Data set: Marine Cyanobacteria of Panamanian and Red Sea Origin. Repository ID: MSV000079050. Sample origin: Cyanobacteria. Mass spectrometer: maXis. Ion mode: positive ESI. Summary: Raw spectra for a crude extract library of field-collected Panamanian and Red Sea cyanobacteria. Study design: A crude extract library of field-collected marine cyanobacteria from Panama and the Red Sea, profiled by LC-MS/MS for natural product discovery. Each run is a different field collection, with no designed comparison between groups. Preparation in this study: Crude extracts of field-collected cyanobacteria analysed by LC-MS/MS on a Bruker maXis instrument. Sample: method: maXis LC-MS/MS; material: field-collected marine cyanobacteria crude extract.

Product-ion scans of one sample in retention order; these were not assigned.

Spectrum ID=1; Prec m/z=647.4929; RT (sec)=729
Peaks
396.191 = 10000
647.487 = 4229
645.482 = 1039
645.425 = 988
397.190 = 952
644.452 = 770
578.401 = 742
547.493 = 705
644.587 = 625
165.128 = 581
629.586 = 552
173.156 = 523
364.163 = 516
262.266 = 509
644.412 = 494
378.185 = 487
634.414 = 443
161.042 = 436
159.077 = 421
394.282 = 414
$$$$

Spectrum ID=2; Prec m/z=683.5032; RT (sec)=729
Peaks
683.496 = 10000
627.186 = 9331
625.174 = 9033
519.365 = 6729
547.267 = 5576
607.289 = 5352
681.437 = 4758
680.446 = 4497
398.185 = 4312
628.184 = 4163
232.127 = 4126
539.138 = 4089
520.366 = 4053
459.231 = 3606
606.283 = 3494
279.150 = 3010
446.344 = 2861
626.434 = 2825
395.226 = 2566
294.129 = 2490
335.218 = 2490
484.374 = 2416
665.571 = 2379
681.341 = 2230
187.087 = 2194
246.121 = 2156
163.177 = 2119
207.122 = 2119
$$$$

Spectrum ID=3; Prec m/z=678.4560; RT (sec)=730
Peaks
678.447 = 10000
396.193 = 5010
398.190 = 1498
394.221 = 1425
320.149 = 1219
397.196 = 941
675.456 = 667
105.070 = 657
149.099 = 609
229.126 = 609
284.124 = 552
292.160 = 515
302.141 = 452
359.322 = 436
519.354 = 431
395.220 = 426
256.132 = 415
379.192 = 389
676.543 = 389
676.343 = 384
274.140 = 378
676.460 = 378
675.535 = 368
116.071 = 331
506.343 = 326
301.005 = 320
275.239 = 310
320.198 = 305
$$$$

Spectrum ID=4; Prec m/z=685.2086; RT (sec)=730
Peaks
685.199 = 10000
625.178 = 3972
519.363 = 3362
683.498 = 3008
606.283 = 2563
627.179 = 1876
681.440 = 1254
459.214 = 1188
628.192 = 1188
471.288 = 1132
547.279 = 1077
681.507 = 988
682.462 = 955
539.143 = 921
464.329 = 910
520.368 = 910
545.255 = 910
335.219 = 877
400.211 = 865
460.222 = 766
626.183 = 766
585.123 = 755
682.536 = 732
431.245 = 721
540.136 = 710
281.144 = 699
391.443 = 699
607.289 = 688
$$$$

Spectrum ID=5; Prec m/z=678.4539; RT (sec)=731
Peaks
678.445 = 10000
396.191 = 3713
398.188 = 1111
397.192 = 741
376.205 = 721
320.150 = 596
256.131 = 486
246.151 = 428
394.223 = 397
506.342 = 380
274.143 = 378
676.470 = 320
399.186 = 308
321.149 = 253
470.796 = 253
322.148 = 243
676.545 = 217
519.366 = 214
675.478 = 207
395.228 = 204
376.230 = 200
275.125 = 190
379.208 = 190
377.208 = 183
374.210 = 178
173.135 = 176
201.125 = 171
675.693 = 171
$$$$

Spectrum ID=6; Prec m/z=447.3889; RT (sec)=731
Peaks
139.075 = 10000
163.074 = 3488
135.079 = 3237
151.075 = 2846
149.058 = 2314
141.032 = 2135
149.022 = 2135
181.085 = 2135
161.127 = 2064
169.090 = 2064
190.096 = 2064
445.361 = 1922
109.103 = 1886
127.076 = 1780
153.091 = 1744
168.107 = 1744
136.122 = 1673
445.380 = 1637
136.089 = 1565
137.102 = 1459
251.165 = 1459
167.103 = 1423
$$$$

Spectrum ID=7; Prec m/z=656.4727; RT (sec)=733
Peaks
656.464 = 10000
374.209 = 9727
140.109 = 5200
172.133 = 5176
653.436 = 4197
158.117 = 3760
376.206 = 3459
190.143 = 3372
654.428 = 3184
356.201 = 2944
398.189 = 2456
149.094 = 1892
342.180 = 1792
173.138 = 1742
654.601 = 1730
375.213 = 1592
392.220 = 1354
121.101 = 1178
394.218 = 1153
155.108 = 1140
653.569 = 1140
107.083 = 1115
123.083 = 1090
135.117 = 1003
393.225 = 1003
358.190 = 990
141.110 = 952
378.206 = 852
$$$$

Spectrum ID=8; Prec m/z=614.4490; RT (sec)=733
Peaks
614.440 = 10000
502.310 = 4900
612.429 = 2496
611.420 = 1917
390.188 = 1876
611.515 = 1849
391.197 = 1390
172.134 = 1255
410.355 = 1255
122.095 = 1241
140.102 = 1174
612.529 = 1053
109.062 = 1012
611.288 = 985
612.380 = 891
122.073 = 823
217.117 = 823
245.082 = 797
111.124 = 782
111.052 = 769
369.177 = 742
217.202 = 729
135.113 = 715
137.131 = 702
358.197 = 688
372.171 = 634
123.117 = 621
411.416 = 621
$$$$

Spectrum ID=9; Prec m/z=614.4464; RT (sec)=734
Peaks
614.440 = 10000
502.314 = 2664
611.431 = 923
503.319 = 876
390.186 = 801
612.437 = 612
391.190 = 608
611.511 = 540
333.205 = 508
446.245 = 358
105.069 = 347
159.116 = 290
316.119 = 279
410.359 = 279
502.398 = 272
612.517 = 258
612.732 = 258
505.312 = 243
320.376 = 240
359.227 = 240
88.878 = 233
122.100 = 229
332.307 = 225
197.133 = 222
311.258 = 222
299.075 = 218
559.390 = 215
149.141 = 211
$$$$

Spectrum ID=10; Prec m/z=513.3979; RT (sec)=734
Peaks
513.397 = 10000
255.126 = 2325
257.149 = 1809
181.050 = 1344
199.061 = 1008
234.119 = 1008
510.403 = 943
165.090 = 930
311.184 = 917
510.466 = 840
497.374 = 814
498.410 = 788
469.787 = 737
511.378 = 659
256.129 = 581
511.284 = 581
235.099 = 569
471.370 = 569
510.357 = 555
$$$$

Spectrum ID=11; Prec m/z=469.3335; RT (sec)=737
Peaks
469.328 = 10000
184.082 = 1213
329.172 = 1213
467.343 = 809
175.022 = 795
441.271 = 768
467.252 = 741
314.211 = 728
360.219 = 620
332.221 = 593
391.198 = 580
$$$$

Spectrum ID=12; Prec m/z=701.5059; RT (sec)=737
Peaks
701.503 = 10000
698.579 = 2145
274.142 = 2064
375.192 = 1783
256.133 = 1757
589.387 = 1703
320.142 = 1649
459.319 = 1649
302.141 = 1394
590.377 = 1394
236.147 = 1153
640.451 = 1153
292.160 = 1126
474.370 = 1086
376.179 = 1072
699.596 = 978
698.469 = 952
228.138 = 898
488.307 = 885
245.146 = 845
644.401 = 845
319.125 = 791
528.325 = 791
663.413 = 791
419.146 = 778
488.369 = 778
417.267 = 764
147.117 = 737
$$$$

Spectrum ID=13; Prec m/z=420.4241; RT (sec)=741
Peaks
420.419 = 10000
184.205 = 4292
95.088 = 945
109.102 = 624
405.407 = 595
147.112 = 567
107.084 = 482
153.056 = 473
266.244 = 425
97.102 = 397
149.018 = 397
149.131 = 397
375.199 = 397
418.297 = 378
237.218 = 369
186.213 = 359
$$$$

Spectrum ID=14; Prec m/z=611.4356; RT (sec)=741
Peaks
611.428 = 10000
410.364 = 7583
140.106 = 2844
609.417 = 2844
609.503 = 2747
172.131 = 2061
333.202 = 1964
502.316 = 1758
411.361 = 1731
609.586 = 1360
256.269 = 1250
377.224 = 1181
608.596 = 1085
608.499 = 1058
131.085 = 851
195.113 = 838
608.453 = 838
299.016 = 824
109.089 = 811
263.199 = 783
593.413 = 728
357.259 = 687
342.194 = 673
187.152 = 618
582.420 = 604
591.554 = 604
311.299 = 591
343.185 = 591
$$$$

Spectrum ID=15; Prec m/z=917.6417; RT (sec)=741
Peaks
917.631 = 10000
469.328 = 4302
915.597 = 3123
351.101 = 2690
470.335 = 2078
914.592 = 1725
858.619 = 1351
287.087 = 1271
305.114 = 1180
805.502 = 1089
914.668 = 897
857.609 = 862
913.648 = 862
535.268 = 840
635.286 = 806
579.265 = 772
682.438 = 726
214.115 = 715
625.207 = 692
634.344 = 681
231.115 = 647
311.112 = 647
859.625 = 635
591.255 = 590
855.588 = 568
535.324 = 533
277.109 = 511
333.098 = 511
$$$$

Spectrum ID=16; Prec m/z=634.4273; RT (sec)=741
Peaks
634.420 = 10000
631.448 = 3159
410.366 = 2041
432.350 = 1986
172.135 = 1310
632.462 = 1227
173.135 = 1131
411.363 = 1062
461.377 = 952
632.357 = 897
112.082 = 842
265.194 = 828
631.352 = 745
631.587 = 745
593.474 = 731
105.068 = 662
133.098 = 648
174.101 = 635
455.330 = 579
632.583 = 565
146.126 = 552
468.374 = 552
434.355 = 538
$$$$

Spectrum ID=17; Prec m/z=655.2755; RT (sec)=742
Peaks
655.269 = 10000
595.246 = 2250
559.272 = 1853
625.409 = 1626
596.255 = 1538
653.497 = 1538
597.243 = 1298
620.296 = 995
359.186 = 889
653.441 = 889
619.299 = 649
459.215 = 643
581.222 = 611
360.192 = 599
609.219 = 548
559.492 = 542
410.360 = 529
172.137 = 510
481.170 = 492
496.188 = 485
522.209 = 473
540.196 = 473
588.287 = 466
519.243 = 460
473.237 = 447
627.238 = 422
362.349 = 410
626.410 = 403
$$$$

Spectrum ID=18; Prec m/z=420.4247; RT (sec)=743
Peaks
420.420 = 10000
184.208 = 1221
154.064 = 906
149.022 = 764
417.336 = 677
417.376 = 630
340.349 = 620
349.166 = 563
189.165 = 544
112.113 = 496
418.411 = 487
129.069 = 391
$$$$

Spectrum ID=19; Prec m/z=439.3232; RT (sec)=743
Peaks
173.022 = 10000
176.071 = 7345
437.237 = 3772
177.069 = 1646
219.106 = 1570
340.362 = 1520
135.125 = 1444
436.219 = 1292
174.021 = 1216
437.341 = 962
$$$$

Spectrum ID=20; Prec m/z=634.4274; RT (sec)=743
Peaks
634.420 = 10000
631.445 = 2500
410.366 = 2097
432.342 = 1909
411.368 = 1760
632.436 = 1653
632.531 = 1492
631.573 = 1290
632.585 = 968
632.366 = 914
535.494 = 887
615.501 = 873
416.235 = 860
281.190 = 833
101.062 = 820
175.148 = 820
317.312 = 793
550.372 = 793
242.097 = 779
593.467 = 753
172.136 = 632
283.212 = 632
591.559 = 618
449.300 = 591
595.496 = 578
480.314 = 551
469.332 = 524
457.236 = 511
$$$$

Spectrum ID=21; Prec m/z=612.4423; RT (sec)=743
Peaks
410.362 = 10000
609.416 = 5298
411.366 = 3312
140.107 = 1696
609.468 = 1641
610.417 = 1572
172.134 = 1504
141.014 = 1269
412.370 = 1214
610.503 = 1200
99.078 = 1159
173.115 = 1131
256.266 = 1062
567.557 = 1062
377.231 = 1035
595.598 = 910
165.123 = 869
592.574 = 869
120.067 = 855
342.178 = 855
297.220 = 842
302.071 = 828
321.253 = 828
480.573 = 828
610.600 = 814
286.195 = 800
289.177 = 786
163.143 = 759
$$$$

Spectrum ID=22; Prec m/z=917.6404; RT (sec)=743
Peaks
469.330 = 10000
917.631 = 6416
914.591 = 3467
470.330 = 2666
915.616 = 2455
351.105 = 1538
471.337 = 1454
857.607 = 1180
535.279 = 1075
854.586 = 1033
746.475 = 822
805.543 = 769
329.170 = 759
607.260 = 727
430.178 = 717
855.578 = 706
566.249 = 685
806.520 = 685
521.250 = 643
191.107 = 632
500.370 = 622
858.622 = 622
368.435 = 601
862.561 = 601
231.104 = 569
293.096 = 569
639.274 = 569
856.583 = 569
$$$$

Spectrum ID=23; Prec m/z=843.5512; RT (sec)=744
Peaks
565.245 = 10000
503.245 = 7734
843.542 = 6431
566.250 = 3833
504.247 = 3135
521.254 = 1718
505.239 = 989
567.256 = 812
491.207 = 673
522.257 = 583
564.233 = 577
$$$$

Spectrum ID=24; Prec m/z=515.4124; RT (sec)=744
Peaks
515.406 = 10000
237.109 = 6382
193.119 = 4705
194.127 = 1141
513.393 = 978
238.113 = 964
441.333 = 781
239.119 = 611
253.103 = 536
165.089 = 496
512.489 = 448
289.241 = 421
269.137 = 407
223.113 = 394
407.243 = 299
227.207 = 285
512.415 = 285
252.105 = 278
271.161 = 278
359.290 = 278
$$$$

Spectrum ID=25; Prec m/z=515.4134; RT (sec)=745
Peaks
515.408 = 10000
193.120 = 9653
237.110 = 4353
194.123 = 914
238.112 = 905
$$$$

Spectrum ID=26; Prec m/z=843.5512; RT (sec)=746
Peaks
843.541 = 10000
565.245 = 9429
503.245 = 9331
504.246 = 3953
566.246 = 3894
521.255 = 2119
522.254 = 1710
567.246 = 1072
568.256 = 702
564.232 = 643
523.257 = 451
492.219 = 438
493.210 = 421
841.556 = 404
365.195 = 387
146.118 = 383
$$$$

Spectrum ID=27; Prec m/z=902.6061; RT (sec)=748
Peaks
902.600 = 10000
349.128 = 4312
900.585 = 3420
899.604 = 2622
331.116 = 2111
367.148 = 1613
842.579 = 1442
303.120 = 1364
846.551 = 1245
370.175 = 1193
267.105 = 1166
350.130 = 1166
388.182 = 1154
898.619 = 1049
405.184 = 944
537.249 = 944
607.282 = 917
845.536 = 917
360.178 = 891
364.168 = 891
164.799 = 839
314.174 = 786
591.359 = 786
469.332 = 773
594.284 = 760
625.266 = 760
153.052 = 747
847.530 = 747
$$$$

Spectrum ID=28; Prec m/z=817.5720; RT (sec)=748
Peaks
539.265 = 10000
817.563 = 6870
538.257 = 3362
540.269 = 2832
541.274 = 444
$$$$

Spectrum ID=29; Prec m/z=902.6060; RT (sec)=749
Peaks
902.598 = 10000
899.597 = 3713
349.130 = 3240
845.530 = 2795
900.592 = 2292
842.580 = 2249
285.111 = 2012
321.134 = 1997
406.187 = 1804
331.124 = 1656
423.194 = 1346
388.180 = 1257
593.280 = 1243
350.132 = 1198
360.184 = 1154
239.114 = 1006
245.117 = 991
730.441 = 961
351.137 = 947
643.407 = 947
846.550 = 947
370.164 = 932
453.715 = 932
642.277 = 932
537.263 = 917
117.095 = 902
272.075 = 887
342.176 = 887
$$$$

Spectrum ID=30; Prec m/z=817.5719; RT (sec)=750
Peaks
539.265 = 10000
817.561 = 6860
538.256 = 3242
540.267 = 3052
541.272 = 629
$$$$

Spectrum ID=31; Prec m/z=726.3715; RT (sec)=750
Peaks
605.275 = 10000
545.255 = 5146
606.277 = 3945
546.256 = 3652
573.247 = 2668
607.281 = 2205
724.607 = 969
722.489 = 845
726.364 = 845
122.099 = 588
574.251 = 539
486.202 = 514
267.084 = 499
608.311 = 450
562.283 = 435
724.504 = 430
547.262 = 420
519.301 = 405
723.511 = 405
605.447 = 400
$$$$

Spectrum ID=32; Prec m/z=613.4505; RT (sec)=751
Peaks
613.446 = 10000
611.425 = 3840
177.088 = 1260
611.517 = 1181
356.207 = 927
309.203 = 858
193.118 = 805
594.463 = 796
374.211 = 787
149.036 = 761
140.103 = 717
611.285 = 700
305.208 = 674
337.232 = 665
585.435 = 656
313.121 = 648
562.537 = 638
382.267 = 612
257.226 = 604
249.150 = 595
611.612 = 560
610.598 = 551
381.257 = 542
610.511 = 534
122.104 = 499
146.123 = 499
222.056 = 499
597.512 = 499
$$$$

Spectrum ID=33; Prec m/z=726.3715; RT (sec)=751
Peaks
605.276 = 10000
545.257 = 6650
606.278 = 3010
573.250 = 2937
546.258 = 2227
574.254 = 1628
723.483 = 1495
722.493 = 1289
700.515 = 1176
724.602 = 1134
486.202 = 948
724.665 = 907
726.368 = 897
607.292 = 876
723.555 = 835
490.367 = 742
724.471 = 691
488.355 = 639
724.526 = 639
722.607 = 629
223.083 = 598
367.397 = 598
217.079 = 588
465.336 = 588
146.119 = 526
403.252 = 515
662.441 = 515
723.665 = 515
$$$$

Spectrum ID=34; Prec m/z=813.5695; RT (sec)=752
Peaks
539.266 = 10000
538.258 = 3193
813.560 = 2379
540.270 = 1453
259.095 = 1003
323.120 = 797
756.548 = 792
277.105 = 759
362.159 = 672
377.161 = 623
753.548 = 623
702.426 = 580
287.091 = 558
754.534 = 536
755.547 = 536
356.067 = 515
146.119 = 493
281.104 = 493
334.168 = 482
355.078 = 482
288.158 = 471
810.529 = 444
334.210 = 434
641.416 = 434
731.561 = 423
305.169 = 417
706.552 = 417
$$$$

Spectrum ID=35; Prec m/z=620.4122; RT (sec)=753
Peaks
620.404 = 10000
364.169 = 807
604.614 = 801
617.564 = 709
618.485 = 640
618.434 = 600
617.429 = 571
236.235 = 473
581.469 = 467
616.473 = 456
140.108 = 438
264.270 = 438
519.398 = 427
367.166 = 369
340.357 = 363
260.124 = 352
618.194 = 352
599.498 = 340
149.134 = 329
520.461 = 329
618.576 = 329
162.092 = 311
519.463 = 288
523.520 = 283
311.290 = 271
339.188 = 265
489.410 = 265
521.460 = 260
$$$$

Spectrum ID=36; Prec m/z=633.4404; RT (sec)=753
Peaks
633.434 = 10000
631.454 = 3701
521.310 = 2568
630.456 = 1292
163.150 = 1160
155.086 = 1133
629.561 = 936
410.187 = 909
522.314 = 909
630.561 = 883
166.168 = 856
357.196 = 844
148.108 = 830
159.087 = 830
181.123 = 817
378.175 = 817
207.208 = 804
109.069 = 790
107.076 = 778
537.498 = 778
409.183 = 764
456.460 = 751
576.460 = 738
589.444 = 593
617.436 = 593
356.206 = 580
593.472 = 553
612.613 = 553
$$$$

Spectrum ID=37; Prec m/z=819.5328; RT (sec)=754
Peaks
819.524 = 10000
817.566 = 6416
539.266 = 5239
816.558 = 3054
323.112 = 2979
540.266 = 2722
759.499 = 1857
538.258 = 1620
305.103 = 1203
283.120 = 956
287.091 = 836
277.106 = 784
760.508 = 771
265.108 = 764
259.098 = 637
231.102 = 595
644.424 = 595
380.173 = 543
541.271 = 543
306.109 = 517
648.391 = 462
761.501 = 462
362.164 = 452
260.106 = 439
756.542 = 432
293.173 = 410
700.485 = 406
334.171 = 387
$$$$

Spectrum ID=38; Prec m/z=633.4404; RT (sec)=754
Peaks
633.432 = 10000
631.453 = 4250
521.304 = 3169
522.309 = 1949
630.561 = 1697
523.323 = 1290
409.179 = 1262
447.228 = 1192
259.201 = 1178
631.592 = 1038
535.486 = 954
356.192 = 940
630.431 = 926
596.599 = 912
180.102 = 898
140.107 = 884
279.140 = 884
553.405 = 884
105.068 = 870
616.561 = 870
235.124 = 856
274.182 = 856
469.357 = 828
175.072 = 814
595.495 = 814
392.175 = 771
191.065 = 757
630.481 = 729
$$$$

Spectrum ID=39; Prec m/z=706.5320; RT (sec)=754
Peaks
706.526 = 10000
594.401 = 3330
474.377 = 3306
482.274 = 2871
704.488 = 2091
146.118 = 1980
703.513 = 1893
472.359 = 1869
236.151 = 1819
595.401 = 1646
438.289 = 1448
370.143 = 1423
352.137 = 1188
334.130 = 1176
375.262 = 1163
703.290 = 1139
437.261 = 1102
280.168 = 854
645.443 = 854
704.583 = 854
483.283 = 829
702.518 = 817
323.181 = 792
260.130 = 779
446.232 = 779
306.135 = 767
307.138 = 767
455.314 = 767
$$$$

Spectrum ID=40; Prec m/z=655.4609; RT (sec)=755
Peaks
655.455 = 10000
595.436 = 5371
653.439 = 4763
594.425 = 2620
653.577 = 2020
595.256 = 1941
596.435 = 1818
593.420 = 1682
597.449 = 1478
215.067 = 1377
122.103 = 1061
652.540 = 1050
163.075 = 1005
231.208 = 982
374.189 = 948
598.445 = 847
373.237 = 835
652.390 = 801
509.395 = 756
555.483 = 745
613.534 = 722
573.848 = 711
653.690 = 711
227.108 = 677
157.126 = 666
441.262 = 643
597.234 = 643
303.127 = 632
$$$$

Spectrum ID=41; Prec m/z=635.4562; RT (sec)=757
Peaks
635.449 = 10000
633.445 = 3503
523.324 = 1204
521.312 = 978
632.475 = 582
632.578 = 532
378.174 = 518
524.333 = 442
411.203 = 428
522.318 = 401
633.573 = 392
119.085 = 388
632.439 = 361
577.375 = 352
353.235 = 320
213.159 = 311
467.251 = 311
593.466 = 307
591.453 = 298
444.501 = 293
632.951 = 289
633.620 = 280
535.512 = 275
589.556 = 275
398.268 = 262
129.048 = 257
409.180 = 244
167.105 = 225
$$$$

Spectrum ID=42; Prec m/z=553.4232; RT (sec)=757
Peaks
313.181 = 10000
550.626 = 5319
551.633 = 4126
314.183 = 3293
94.037 = 1924
551.364 = 1837
459.379 = 1404
270.273 = 1386
551.525 = 1230
551.407 = 1178
297.188 = 1144
460.373 = 1127
133.066 = 1109
280.893 = 1074
439.280 = 1023
551.261 = 971
146.115 = 867
299.198 = 849
550.342 = 832
148.012 = 814
300.106 = 814
550.435 = 814
151.072 = 780
315.184 = 780
285.270 = 762
312.179 = 745
327.248 = 745
551.473 = 728
$$$$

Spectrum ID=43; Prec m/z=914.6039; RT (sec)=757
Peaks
914.594 = 10000
351.112 = 2073
855.595 = 1472
360.177 = 1268
854.572 = 1257
911.651 = 1223
418.186 = 1166
912.674 = 1064
391.288 = 1042
856.586 = 1042
698.448 = 985
372.185 = 940
744.457 = 895
834.619 = 895
352.109 = 883
802.456 = 850
857.603 = 850
305.104 = 793
474.241 = 793
332.184 = 770
854.687 = 770
346.167 = 759
334.111 = 748
661.439 = 736
743.441 = 736
333.099 = 714
363.144 = 714
846.104 = 714
$$$$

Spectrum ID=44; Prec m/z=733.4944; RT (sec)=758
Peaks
733.487 = 10000
279.087 = 1549
673.463 = 1475
561.339 = 892
674.466 = 726
730.524 = 676
297.096 = 628
621.364 = 626
251.094 = 533
207.102 = 485
562.352 = 406
261.077 = 395
280.090 = 395
618.393 = 368
731.526 = 338
235.096 = 318
217.088 = 294
622.360 = 290
617.395 = 280
143.088 = 258
233.080 = 247
146.115 = 209
623.383 = 207
449.213 = 203
675.472 = 203
173.064 = 195
177.088 = 191
353.164 = 191
$$$$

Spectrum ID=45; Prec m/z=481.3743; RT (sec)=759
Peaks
481.369 = 10000
479.249 = 862
432.471 = 639
313.181 = 598
282.282 = 578
$$$$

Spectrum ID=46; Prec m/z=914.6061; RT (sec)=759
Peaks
914.597 = 10000
418.187 = 2341
856.591 = 1731
351.110 = 1583
400.180 = 1583
855.585 = 1583
333.095 = 1527
854.583 = 1493
911.671 = 1471
360.181 = 1335
742.444 = 1278
744.459 = 1210
326.178 = 1052
912.649 = 995
333.190 = 837
912.629 = 837
912.605 = 814
323.119 = 803
354.165 = 803
372.174 = 803
459.384 = 792
900.549 = 758
911.601 = 758
344.178 = 690
746.473 = 690
282.189 = 679
337.158 = 668
58.070 = 656
$$$$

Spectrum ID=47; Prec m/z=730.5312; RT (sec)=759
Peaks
279.087 = 10000
673.464 = 7158
730.523 = 6343
674.464 = 5991
621.357 = 5176
235.098 = 4961
217.088 = 4670
233.077 = 4534
261.076 = 4475
297.098 = 4475
561.337 = 4299
207.102 = 2937
622.359 = 2803
617.403 = 2744
205.087 = 2529
353.164 = 2335
251.090 = 2296
280.089 = 2277
727.524 = 2179
189.091 = 2159
237.077 = 2120
618.393 = 2101
146.116 = 2024
449.214 = 2004
596.424 = 2004
317.179 = 1907
215.072 = 1848
562.346 = 1848
$$$$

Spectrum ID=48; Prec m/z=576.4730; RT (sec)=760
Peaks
531.410 = 10000
532.411 = 4128
105.000 = 2563
345.212 = 1528
533.418 = 1528
273.190 = 1382
574.465 = 911
274.188 = 779
111.117 = 720
146.120 = 566
291.203 = 536
534.410 = 529
573.407 = 529
574.515 = 500
573.506 = 470
113.133 = 463
329.291 = 456
363.222 = 441
249.185 = 434
133.116 = 419
$$$$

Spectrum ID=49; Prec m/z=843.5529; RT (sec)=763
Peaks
565.247 = 10000
503.246 = 8276
843.543 = 6328
566.247 = 4705
504.248 = 4058
521.255 = 2588
522.259 = 994
567.252 = 811
505.249 = 751
491.209 = 502
$$$$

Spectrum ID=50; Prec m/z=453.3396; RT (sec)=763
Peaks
453.335 = 10000
187.037 = 4343
451.208 = 374
188.040 = 335
196.129 = 230
189.039 = 220
$$$$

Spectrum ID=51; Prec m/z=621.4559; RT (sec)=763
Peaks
621.449 = 10000
468.355 = 1533
176.077 = 1273
553.387 = 980
619.438 = 930
619.545 = 905
619.482 = 745
618.478 = 603
469.368 = 578
267.101 = 544
577.431 = 544
603.448 = 544
616.790 = 536
181.126 = 528
619.604 = 528
604.606 = 519
618.422 = 519
411.292 = 494
110.057 = 486
151.041 = 477
163.006 = 477
171.124 = 477
147.119 = 469
200.085 = 452
617.420 = 377
575.523 = 360
584.499 = 352
94.068 = 343
$$$$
